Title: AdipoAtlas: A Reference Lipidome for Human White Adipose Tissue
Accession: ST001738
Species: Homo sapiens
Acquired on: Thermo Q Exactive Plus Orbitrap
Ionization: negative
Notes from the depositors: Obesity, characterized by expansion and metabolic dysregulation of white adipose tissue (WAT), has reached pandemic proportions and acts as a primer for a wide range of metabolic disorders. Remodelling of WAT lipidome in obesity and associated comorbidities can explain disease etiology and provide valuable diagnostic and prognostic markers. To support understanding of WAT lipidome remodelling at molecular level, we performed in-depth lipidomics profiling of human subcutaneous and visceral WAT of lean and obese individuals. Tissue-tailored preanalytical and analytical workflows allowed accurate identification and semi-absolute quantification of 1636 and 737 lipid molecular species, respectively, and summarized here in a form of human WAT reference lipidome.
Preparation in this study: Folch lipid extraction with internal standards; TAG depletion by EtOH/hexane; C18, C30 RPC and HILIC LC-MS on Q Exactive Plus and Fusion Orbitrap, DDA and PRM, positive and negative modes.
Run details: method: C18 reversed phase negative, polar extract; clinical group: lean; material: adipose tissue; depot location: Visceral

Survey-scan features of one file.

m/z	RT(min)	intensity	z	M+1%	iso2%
710.614	20.97	6.7e4	-	-	-
1117.625	20.97	6.0e4	1	63	25
835.646	20.97	5.9e4	1	46	-
112.987	20.99	5.3e4	-	-	-
160.976	21.02	1.7e5	-	-	-
134.865	21.07	1.3e6	-	-	-
1019.744	21.07	1.0e5	-	-	-
922.691	21.07	5.3e4	-	-	-
1047.759	21.07	4.3e4	1	66	-
1086.729	21.10	6.2e4	1	60	-
115.921	21.10	3.0e5	-	-	-
1018.741	21.10	1.8e5	-	-	-
690.641	21.10	1.4e5	-	-	-
734.592	21.10	4.3e4	-	-	-
691.644	21.14	7.4e4	-	-	-
604.872	21.14	5.4e4	-	-	-
134.865	21.15	1.3e6	-	-	-
656.576	21.15	3.7e5	1	43	24
683.594	21.15	2.2e5	1	32	-
160.976	21.15	1.8e5	-	-	-
728.560	21.15	1.2e5	1	50	13
946.727	21.15	5.3e4	1	71	-
370.887	21.15	4.3e4	-	-	-
872.675	21.15	4.2e4	-	-	-
115.921	21.16	3.2e5	-	-	-
656.885	21.16	1.3e5	-	-	-
304.914	21.16	8.1e4	-	-	-
436.877	21.16	7.3e4	-	-	-
572.852	21.16	6.2e4	-	-	-
576.864	21.16	5.9e4	-	-	-
504.864	21.18	7.4e4	-	-	-
216.937	21.18	4.0e4	-	-	-
526.867	21.19	4.5e4	-	-	-
510.881	21.21	1.4e5	-	-	-
578.869	21.21	1.1e5	-	-	-
536.884	21.21	7.0e4	-	-	-
265.951	21.21	4.2e4	-	-	-
650.868	21.22	1.5e5	1	11	-
724.873	21.22	6.2e4	-	-	-
458.879	21.22	6.0e4	-	-	-
